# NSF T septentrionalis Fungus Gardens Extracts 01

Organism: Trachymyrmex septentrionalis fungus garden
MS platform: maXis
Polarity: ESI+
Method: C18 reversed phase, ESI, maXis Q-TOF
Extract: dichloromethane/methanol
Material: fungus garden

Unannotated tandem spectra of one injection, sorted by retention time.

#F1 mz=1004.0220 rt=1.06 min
LARGE: m/z 943.9992
SMALL: m/z 530.6356,550.6948,608.8612,615.8124,617.5290,742.8252,829.9651,876.7274,945.0107

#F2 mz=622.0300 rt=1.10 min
LARGE: m/z 540.0032,622.0307
SMALL: m/z 226.9510,357.2316,406.9396,425.8387,486.9015,495.0755,529.8781,558.0073

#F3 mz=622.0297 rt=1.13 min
LARGE: m/z 622.0317
SMALL: m/z 268.9253,351.9502,363.0067,366.0872,398.1977,441.2193,539.9391,539.9771,570.8245

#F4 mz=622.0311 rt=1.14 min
LARGE: m/z 540.0094,622.0321
SMALL: m/z 295.2296,314.9653,360.9174,421.8331,477.9985,500.9202,505.1270,606.9461

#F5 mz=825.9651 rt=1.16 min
LARGE: m/z 825.9745
SMALL: m/z 281.0049,580.7610,581.9235,585.9476,632.0256,746.0309,822.0209,823.0101,823.2046

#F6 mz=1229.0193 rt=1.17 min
LARGE: m/z 309.1654,1229.0173
SMALL: m/z 249.1673,647.8519,807.7520,916.0152,924.8915,943.9935,1012.1336,1094.5394

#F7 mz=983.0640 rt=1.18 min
LARGE: m/z 764.0369,922.0173,923.0275
SMALL: m/z 427.0759,663.9361,700.7520,736.3480,758.1374,943.9775,944.0174

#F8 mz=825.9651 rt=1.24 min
LARGE: m/z 291.1629,359.0437,377.0352,469.8215,501.9717,567.8657,581.9385,590.0241,659.1192,711.6362

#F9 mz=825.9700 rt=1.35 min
LARGE: m/z 825.9680
SMALL: m/z 444.8699,456.9387,509.1672,577.9943,589.6877,594.6904,634.3481,678.9616,822.0245

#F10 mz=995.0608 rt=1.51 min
LARGE: m/z 922.0071
SMALL: m/z 435.9109,443.0207,576.8679,711.9874,724.5513,750.6552,790.4960,819.6583,899.1473

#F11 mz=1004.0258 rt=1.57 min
LARGE: m/z 323.1398,373.9722,510.4835,922.0054,943.9980,944.9875,945.0209
SMALL: m/z 539.6221,698.1653,950.1182

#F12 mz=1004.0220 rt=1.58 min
LARGE: m/z 943.9938
SMALL: m/z 431.5036,452.3613,461.8665,494.9078,684.3751,714.8434,798.7090,921.9889,945.0192

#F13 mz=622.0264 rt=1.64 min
LARGE: m/z 540.0045,622.0261
SMALL: m/z 248.9173,364.9360,394.9659,456.9808,477.9892,478.9719,507.5078,577.2541

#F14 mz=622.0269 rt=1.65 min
LARGE: m/z 540.0107,622.0280
SMALL: m/z 294.9501,370.0559,425.8562,447.0217,474.8999,474.9788,558.0284,562.8829

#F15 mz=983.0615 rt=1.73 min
LARGE: m/z 922.0087,943.9846
SMALL: m/z 423.9415,494.5106,649.8315,804.4863,922.1216,923.0197,944.0298,945.0032

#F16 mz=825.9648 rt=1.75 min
LARGE: m/z 825.9646
SMALL: m/z 443.8730,504.8258,532.9146,540.6136,569.1399,676.9890,693.9450,697.8914,734.0796

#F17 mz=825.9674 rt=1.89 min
LARGE: m/z 822.0082,825.9666
SMALL: m/z 479.8210,540.3882,542.8622,552.8626,639.8661,684.8460,695.8820,764.9300

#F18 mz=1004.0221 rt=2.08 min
LARGE: m/z 943.9932
SMALL: m/z 292.1590,412.4028,497.7014,517.0504,720.8495,743.3190,864.6457,922.0262,946.0009

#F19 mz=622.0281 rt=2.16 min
LARGE: m/z 622.0281
SMALL: m/z 196.9680,247.0805,253.0454,412.8943,417.9289,421.3690,455.9636,486.4599,619.0985

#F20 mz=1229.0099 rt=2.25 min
LARGE: m/z 1229.0085
SMALL: m/z 307.1529,337.9084,498.8428,787.6860,793.3210,801.7891,811.7443,942.6443,943.9839

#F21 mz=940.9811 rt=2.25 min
LARGE: m/z 317.0737,358.8696,359.1875,433.4802,446.3854,451.4644,562.3109,657.9617,733.8221,739.9288

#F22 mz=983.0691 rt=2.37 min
LARGE: m/z 922.0165
SMALL: m/z 240.0876,395.0482,416.0576,586.9996,664.6287,923.0008,943.9866,944.0388,944.9959

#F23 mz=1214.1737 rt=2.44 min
LARGE: m/z 291.1565,293.1723,943.9927,945.0013
SMALL: m/z 230.0778,291.0961,292.1543,294.1706,641.1027,957.1523

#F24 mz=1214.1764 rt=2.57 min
LARGE: m/z 293.1720
SMALL: m/z 291.1584,292.1746,294.1743,295.1769,584.4127,670.3114,833.9324,943.9879,944.9913

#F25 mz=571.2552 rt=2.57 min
LARGE: m/z 293.1701,301.0742
SMALL: m/z 291.1580,294.1749,302.0780,378.0944,403.1501,405.1241,407.0670,424.1642

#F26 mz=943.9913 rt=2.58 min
LARGE: m/z 944.0048
SMALL: m/z 293.1774,361.0582,382.9537,411.0713,424.5200,430.0912,505.8664,600.9225,695.4713

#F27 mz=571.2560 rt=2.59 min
LARGE: m/z 293.1731,301.0739,302.0810
SMALL: m/z 194.0544,291.1583,294.1750,295.1325,303.0748,390.8627,403.9828

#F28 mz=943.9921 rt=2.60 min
LARGE: m/z 943.9942
SMALL: m/z 257.0447,301.0733,374.0881,395.4879,495.0637,643.9973,731.9941,790.0028,940.9777

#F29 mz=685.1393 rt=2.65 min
LARGE: m/z 293.1729,685.1326
SMALL: m/z 290.9090,349.1122,442.4546,445.3655,513.0348,550.1628,567.1025,593.1095

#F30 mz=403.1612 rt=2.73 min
LARGE: m/z 220.0950
SMALL: m/z 213.1576,221.1021,225.0680,260.0904,276.0845,278.1183,337.2293,359.1235,367.1374

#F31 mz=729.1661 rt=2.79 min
LARGE: m/z 729.1642
SMALL: m/z 241.0522,340.1370,388.9791,489.1074,528.8969,572.7120,588.1853,616.9716,618.9951

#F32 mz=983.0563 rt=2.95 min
LARGE: m/z 922.0114
SMALL: m/z 341.0256,407.4940,456.5171,480.9303,681.3663,681.7139,787.0353,794.1224,923.0005

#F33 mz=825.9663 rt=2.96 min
LARGE: m/z 825.9653
SMALL: m/z 316.8466,455.0881,503.0165,515.4872,576.5385,585.8743,662.0174,693.9474,693.9883

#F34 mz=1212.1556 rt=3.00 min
LARGE: m/z 289.1406,291.1602,293.1727,295.1867,943.9844
SMALL: m/z 292.1599,554.4612,576.4792,982.4203,1106.0479

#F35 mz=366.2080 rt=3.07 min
LARGE: m/z 208.0976,213.1220,261.1348,279.1454,281.1538,309.1600
SMALL: m/z 220.1107,221.1403,265.0263,339.2122

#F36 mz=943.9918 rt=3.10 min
LARGE: m/z 943.9878
SMALL: m/z 251.0740,438.0427,460.2119,481.9799,507.5073,761.3286,799.8859,887.2089,941.3021

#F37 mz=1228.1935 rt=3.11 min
LARGE: m/z 307.1884
SMALL: m/z 308.1872,729.1078,774.5668,825.3865,944.0003,944.0412,945.0256,987.0731,1052.7881

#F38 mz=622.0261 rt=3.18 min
LARGE: m/z 622.0308
SMALL: m/z 186.1058,237.0899,243.0397,248.1405,331.9532,418.0995,425.9917,460.1297,493.2163

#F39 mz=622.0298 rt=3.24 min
LARGE: m/z 622.0295
SMALL: m/z 213.1168,295.1480,313.1175,342.2434,361.6609,448.1633,477.1064,484.0049,540.0087

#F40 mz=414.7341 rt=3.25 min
LARGE: m/z 213.1203,309.1581,376.2032,377.2020
SMALL: m/z 214.0719,220.1025,232.9196,246.1457,261.1345,279.1383

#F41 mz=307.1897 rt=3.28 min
LARGE: m/z 307.1878
SMALL: m/z 195.1177,202.1060,216.1279,227.1001,253.1614,259.2370,268.2928,275.1674,289.1867

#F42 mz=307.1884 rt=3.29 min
LARGE: m/z 307.1874
SMALL: m/z 209.1242,213.1111,223.1004,230.0774,230.1223,261.0970,275.1605,289.1804,290.1842

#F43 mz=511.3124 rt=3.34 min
LARGE: m/z 213.1219
SMALL: m/z 170.0253,183.1518,216.1253,298.9940,378.4663,467.1671,467.7869,484.2328,493.0157

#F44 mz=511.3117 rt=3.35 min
LARGE: m/z 213.1256
SMALL: m/z 214.1205,271.2016,366.8612,373.0385,410.2363,420.8214,442.1678,446.7640,509.2578

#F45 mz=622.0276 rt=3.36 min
LARGE: m/z 622.0256
SMALL: m/z 250.1899,260.0833,305.0729,356.0070,413.9972,475.9969,540.0146,558.0179,568.3141

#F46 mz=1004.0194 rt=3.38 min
LARGE: m/z 943.9906
SMALL: m/z 294.9935,373.1655,416.9623,509.2535,534.0629,580.6522,757.5232,811.3159,944.9953

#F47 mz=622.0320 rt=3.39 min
LARGE: m/z 622.0278
SMALL: m/z 219.0703,240.9568,243.9464,270.0785,354.8074,401.9943,411.7127,489.0622,577.9841

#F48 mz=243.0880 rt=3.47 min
LARGE: m/z 172.0903,198.0677,199.0674,216.0753,243.0859
SMALL: m/z 170.0697,173.0936,174.1099,185.0936,200.0771

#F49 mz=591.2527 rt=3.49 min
LARGE: m/z 494.2732,494.7664,542.2258,545.2441
SMALL: m/z 348.0764,422.0340,422.9698,427.0610,491.2417,534.7065

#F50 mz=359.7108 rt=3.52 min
LARGE: m/z 216.1281,219.0317,231.1342,249.1184,262.1228,287.9911,329.1173,337.1706,339.2259,357.1832

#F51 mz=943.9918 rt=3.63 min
LARGE: m/z 943.9882
SMALL: m/z 437.3748,480.4838,629.9511,632.7823,680.5005,705.1561,726.3880,770.9253,903.0422

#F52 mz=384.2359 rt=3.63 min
LARGE: m/z 183.1488,205.1315
SMALL: m/z 178.1232,184.1568,203.1112,213.1090,231.1088,236.1488,349.2129,367.2359

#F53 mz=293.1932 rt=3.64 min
LARGE: m/z 193.1340,230.1067,248.1168,257.1203
SMALL: m/z 194.0874,202.1040,212.0965,249.1267,270.9941,286.9225

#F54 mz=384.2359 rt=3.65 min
LARGE: m/z 183.1494,205.1302
SMALL: m/z 178.1178,184.1519,185.1484,212.1001,230.1074,279.1184,367.2274,376.2285

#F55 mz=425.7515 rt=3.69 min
LARGE: m/z 247.1020,284.1299,293.1198,302.1522,320.9817,349.0895,391.1810,391.2176,394.2622,407.1284

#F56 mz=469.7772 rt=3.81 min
LARGE: m/z 199.0937,209.9789,265.0647,282.8782,309.1000,331.1562,345.1882,393.1957,440.1340,468.2329

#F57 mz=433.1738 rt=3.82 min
LARGE: m/z 433.1793
SMALL: m/z 190.9388,224.9122,238.0989,313.0327,318.7706,323.2247,326.1065,337.1870,380.2187

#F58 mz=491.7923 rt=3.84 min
LARGE: m/z 284.1413,292.9662,303.0730,306.1503,339.2170,365.1581,368.8385,389.0895,393.6870,469.2449

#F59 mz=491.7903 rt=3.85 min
LARGE: m/z 183.1441,207.0981,235.1265,294.0678,300.9928,314.9485,349.1800,366.1692,385.0661,460.0764

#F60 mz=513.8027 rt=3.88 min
LARGE: m/z 254.1106,327.0784,331.1583,373.2089,399.1104,426.9771,434.1584,446.1432,458.9374,511.2441
